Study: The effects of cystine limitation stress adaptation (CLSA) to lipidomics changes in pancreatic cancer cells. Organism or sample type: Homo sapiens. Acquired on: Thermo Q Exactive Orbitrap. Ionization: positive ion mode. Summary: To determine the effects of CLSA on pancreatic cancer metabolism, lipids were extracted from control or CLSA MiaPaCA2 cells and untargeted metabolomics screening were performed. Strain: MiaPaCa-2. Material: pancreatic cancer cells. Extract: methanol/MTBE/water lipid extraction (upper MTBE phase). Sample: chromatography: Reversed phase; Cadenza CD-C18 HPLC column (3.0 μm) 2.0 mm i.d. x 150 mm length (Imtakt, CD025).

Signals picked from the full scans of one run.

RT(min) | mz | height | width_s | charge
29.25 | 1097.0197 | 5.7e6 | 12 | 1
29.25 | 920.8625 | 5.1e6 | 12 | 1
29.25 | 766.7432 | 4.0e6 | 10 | 1
29.25 | 824.8060 | 4.0e6 | 12 | 1
29.25 | 1083.0034 | 3.1e6 | 15 | 1
29.25 | 806.7742 | 2.4e6 | 8 | 1
29.25 | 968.8992 | 2.2e6 | 20 | 1
29.25 | 1026.9794 | 1.5e6 | 10 | -
29.25 | 992.8998 | 1.4e6 | 10 | 1
29.25 | 1052.9941 | 9.9e5 | 10 | 1
29.25 | 792.7566 | 8.8e5 | 12 | 1
29.25 | 143.1542 | 7.3e5 | 20 | -
29.25 | 246.1699 | 6.3e5 | 30 | -
29.28 | 816.7590 | 4.3e6 | 10 | -
29.28 | 844.7904 | 4.3e6 | 10 | -
29.28 | 830.7745 | 3.9e6 | 7 | 1
29.28 | 832.7895 | 3.3e6 | 12 | 1
29.28 | 1054.9707 | 3.0e6 | 12 | 1
29.28 | 942.8840 | 2.4e6 | 17 | 1
29.28 | 1027.9389 | 1.7e6 | 17 | -
29.28 | 818.7726 | 1.6e6 | 15 | -
29.28 | 420.3320 | 1.4e6 | 111 | -
29.28 | 790.7439 | 1.1e6 | 10 | -
29.33 | 800.7274 | 5.5e6 | 7 | 1
29.33 | 1349.2800 | 2.5e6 | 10 | 1
29.33 | 905.8686 | 1.7e6 | 12 | -
29.33 | 421.3352 | 6.9e5 | 12 | -
29.33 | 422.2748 | 6.9e5 | 19 | -
29.33 | 432.2593 | 4.1e5 | 22 | -
29.37 | 994.9148 | 2.3e6 | 15 | 1
29.37 | 904.8691 | 1.7e6 | 12 | -
29.37 | 1064.9540 | 1.2e6 | 18 | 1
29.37 | 884.8216 | 7.2e5 | 10 | -
29.41 | 880.8683 | 5.9e6 | 8 | 1
29.41 | 754.7432 | 4.9e6 | 10 | -
29.41 | 895.8883 | 3.2e6 | 13 | -
29.41 | 740.7275 | 2.8e6 | 7 | -
29.41 | 1038.9376 | 2.3e6 | 25 | 1
29.41 | 1026.9369 | 1.7e6 | 12 | -
29.41 | 1379.3235 | 1.1e6 | 10 | -
29.41 | 931.8857 | 6.0e5 | 22 | -
29.45 | 878.8530 | 4.4e6 | 10 | 1
29.45 | 736.6966 | 1.3e6 | 10 | 1
29.45 | 1123.0337 | 7.7e5 | 25 | 1
29.45 | 1109.0188 | 4.5e5 | 20 | -
29.45 | 407.2830 | 4.2e5 | 20 | -
29.49 | 1028.9943 | 5.3e6 | 10 | 1
29.49 | 970.9149 | 2.3e6 | 15 | 1
29.49 | 1055.0111 | 1.7e6 | 10 | 1
29.49 | 447.3468 | 4.6e5 | 20 | -
29.49 | 416.2641 | 4.0e5 | 22 | -
29.54 | 1125.0511 | 2.8e6 | 10 | 1
29.54 | 996.9314 | 2.3e6 | 12 | 1
29.54 | 1111.0341 | 1.5e6 | 15 | 1
29.58 | 962.9476 | 4.2e6 | 13 | 1
29.58 | 934.9194 | 1.7e6 | 9 | -
29.58 | 852.8366 | 1.1e6 | 13 | -
29.58 | 1081.0271 | 1.1e6 | 12 | -
29.62 | 992.9573 | 4.8e6 | 12 | 1
29.62 | 850.7847 | 4.4e6 | 9 | 1
29.62 | 876.8012 | 4.0e6 | 9 | 1
29.62 | 848.7700 | 2.5e6 | 9 | -
29.62 | 906.8460 | 2.0e6 | 9 | -
29.62 | 904.8307 | 1.7e6 | 14 | 1
29.62 | 1022.9453 | 1.6e6 | 21 | -
29.62 | 874.7860 | 1.5e6 | 19 | 1
29.62 | 902.8154 | 1.3e6 | 22 | -
29.62 | 879.8182 | 1.3e6 | 14 | -
29.62 | 932.8608 | 1.3e6 | 9 | -
29.62 | 822.7539 | 1.3e6 | 14 | -
29.62 | 918.8459 | 9.7e5 | 9 | -
29.62 | 958.8759 | 9.5e5 | 12 | -
29.62 | 892.8291 | 8.5e5 | 10 | -
29.62 | 947.8810 | 6.1e5 | 9 | -
29.62 | 1107.0387 | 6.1e5 | 12 | 1
29.62 | 980.9485 | 5.8e5 | 12 | -
29.66 | 808.7900 | 5.3e6 | 9 | 1
29.66 | 860.8209 | 5.2e6 | 9 | 1
29.66 | 167.1543 | 3.1e6 | 228 | -
29.66 | 846.8056 | 2.7e6 | 9 | 1
29.66 | 794.7743 | 2.7e6 | 9 | 1
29.66 | 834.8055 | 2.6e6 | 14 | 1
29.66 | 886.8368 | 2.2e6 | 9 | 1
29.66 | 932.9014 | 2.1e6 | 9 | 1
29.66 | 818.7752 | 2.1e6 | 9 | 1
29.66 | 832.7903 | 1.8e6 | 9 | 1
29.66 | 820.7879 | 1.5e6 | 9 | 1
29.66 | 766.7431 | 1.4e6 | 7 | 1
29.66 | 806.7749 | 1.0e6 | 9 | -
29.66 | 1066.9707 | 8.7e5 | 21 | 1
29.66 | 142.1589 | 6.8e5 | 11 | -
29.69 | 1028.9547 | 4.6e6 | 9 | 1
29.69 | 922.8769 | 1.1e6 | 14 | -
29.73 | 906.8849 | 2.3e6 | 9 | 1
29.77 | 764.7276 | 4.1e6 | 10 | 1
29.77 | 1057.0268 | 3.2e6 | 12 | 1
29.77 | 936.9327 | 3.0e6 | 7 | 1
29.77 | 478.3891 | 1.4e6 | 150 | -
29.77 | 998.9474 | 1.3e6 | 18 | 1
29.77 | 180.1746 | 6.1e5 | 14 | -
29.77 | 490.3379 | 5.8e5 | 28 | -
29.77 | 1139.0643 | 3.5e5 | 14 | -
29.81 | 1113.0514 | 2.9e6 | 19 | 1
29.81 | 790.7431 | 2.8e6 | 7 | 1
29.81 | 1068.9857 | 1.4e6 | 12 | 1
29.81 | 1153.0847 | 9.4e5 | 7 | -
29.81 | 933.8660 | 7.7e5 | 35 | -
29.81 | 1109.0531 | 5.3e5 | 21 | -
29.85 | 738.7123 | 3.2e6 | 10 | -
29.85 | 1007.9732 | 2.7e6 | 12 | 1
29.85 | 1281.0518 | 2.3e6 | 10 | -
29.85 | 1024.9623 | 1.5e6 | 12 | 1
29.85 | 364.2327 | 7.7e5 | 12 | -
29.85 | 190.1074 | 4.8e5 | 14 | -
29.85 | 430.3164 | 4.3e5 | 19 | -
29.89 | 195.1856 | 1.1e6 | 19 | -
29.89 | 1051.9819 | 4.2e5 | 9 | -
29.93 | 960.9337 | 3.0e6 | 10 | -
29.93 | 1142.0861 | 7.4e5 | 21 | -
29.96 | 835.8094 | 1.1e6 | 13 | -
30.01 | 804.7589 | 4.9e6 | 11 | 1
30.01 | 848.8211 | 3.2e6 | 13 | 1
30.01 | 820.7906 | 2.3e6 | 13 | 1
30.01 | 950.9092 | 1.7e6 | 7 | 1
30.01 | 888.8529 | 1.2e6 | 9 | -
30.01 | 518.3330 | 5.2e5 | 37 | -
30.05 | 794.7753 | 3.9e6 | 9 | 1
30.05 | 808.7902 | 3.0e6 | 11 | 1
30.05 | 1030.9684 | 3.0e6 | 11 | 1
30.05 | 934.9166 | 1.8e6 | 9 | 1
30.05 | 419.3156 | 8.5e5 | 138 | -
30.05 | 1117.0740 | 8.3e5 | 21 | -
30.05 | 964.9617 | 7.0e5 | 17 | -
30.05 | 436.3420 | 6.9e5 | 86 | -
30.05 | 304.1754 | 5.3e5 | 13 | -
30.09 | 1045.0280 | 2.8e6 | 13 | 1
30.09 | 978.9801 | 2.3e6 | 9 | 1
30.09 | 894.8845 | 1.9e6 | 11 | 1
30.09 | 1000.9630 | 9.8e5 | 11 | -
30.09 | 1026.9772 | 6.4e5 | 21 | -
30.09 | 434.3114 | 5.3e5 | 21 | -
30.09 | 1098.0211 | 4.2e5 | 14 | -
30.11 | 1071.0024 | 2.5e6 | 11 | 1
30.11 | 1155.0981 | 1.4e6 | 9 | 1
30.11 | 168.1747 | 1.3e6 | 148 | -
30.11 | 465.3770 | 1.2e6 | 131 | -
30.11 | 1141.0813 | 6.2e5 | 23 | -
30.11 | 210.2045 | 5.9e5 | 23 | -
30.11 | 1052.9919 | 5.6e5 | 23 | 1
30.11 | 430.2802 | 4.8e5 | 28 | -
30.11 | 880.8311 | 3.5e5 | 13 | -
30.15 | 1035.0014 | 5.7e6 | 16 | 1
30.15 | 1004.9543 | 5.0e6 | 9 | 1
30.15 | 450.3577 | 2.2e6 | 143 | 1
30.15 | 180.1383 | 1.7e6 | 167 | -
30.15 | 1021.9883 | 1.7e6 | 18 | -
30.15 | 367.3357 | 1.2e6 | 9 | -
30.15 | 338.3418 | 7.1e5 | 18 | -
30.15 | 504.4260 | 6.6e5 | 106 | -
30.15 | 480.3169 | 6.6e5 | 9 | -
30.15 | 405.2679 | 4.1e5 | 16 | -
30.15 | 414.2639 | 3.8e5 | 52 | -
30.15 | 476.2854 | 3.8e5 | 16 | -
30.19 | 1019.0121 | 4.5e6 | 7 | 1
30.19 | 1129.0829 | 4.2e6 | 12 | 1
30.19 | 1115.0667 | 2.2e6 | 21 | 1
30.19 | 197.2013 | 2.1e6 | 204 | -
30.19 | 991.9833 | 1.2e6 | 10 | -
30.19 | 241.2637 | 1.1e6 | 44 | -
30.19 | 920.8621 | 6.9e5 | 60 | -
30.19 | 422.3119 | 4.2e5 | 33 | -
30.19 | 330.2639 | 3.5e5 | 18 | -
30.23 | 792.7590 | 3.6e6 | 12 | 1
30.23 | 988.9657 | 7.2e5 | 10 | 1
30.23 | 1073.0587 | 6.9e5 | 14 | -
30.23 | 810.8026 | 5.2e5 | 10 | -
30.23 | 490.4104 | 4.8e5 | 23 | -
30.23 | 193.1434 | 3.8e5 | 17 | -
30.23 | 157.1699 | 3.7e5 | 23 | -
30.23 | 320.2431 | 3.4e5 | 32 | -
30.23 | 190.1074 | 3.3e5 | 17 | -
30.27 | 194.1540 | 2.1e6 | 173 | -
30.27 | 168.1384 | 9.7e5 | 148 | -
30.27 | 164.1434 | 7.2e5 | 125 | -
30.27 | 374.2900 | 6.5e5 | 12 | -
30.27 | 534.4521 | 6.5e5 | 16 | -
30.27 | 303.2642 | 5.9e5 | 37 | -
30.27 | 186.2302 | 4.9e5 | 28 | -
30.27 | 152.1434 | 4.8e5 | 115 | -
30.27 | 179.1542 | 3.9e5 | 29 | -
30.27 | 922.8737 | 3.7e5 | 36 | -
30.27 | 464.2855 | 3.6e5 | 49 | -
30.27 | 446.2750 | 3.4e5 | 28 | -
30.31 | 1089.0506 | 4.4e6 | 18 | 1
30.31 | 213.2325 | 3.2e6 | 182 | -
30.31 | 1061.0182 | 2.2e6 | 9 | 1
30.31 | 244.1907 | 1.5e6 | 151 | -
30.31 | 171.1573 | 8.4e5 | 129 | -
30.31 | 196.1697 | 8.2e5 | 152 | -
30.31 | 978.9399 | 6.9e5 | 14 | -
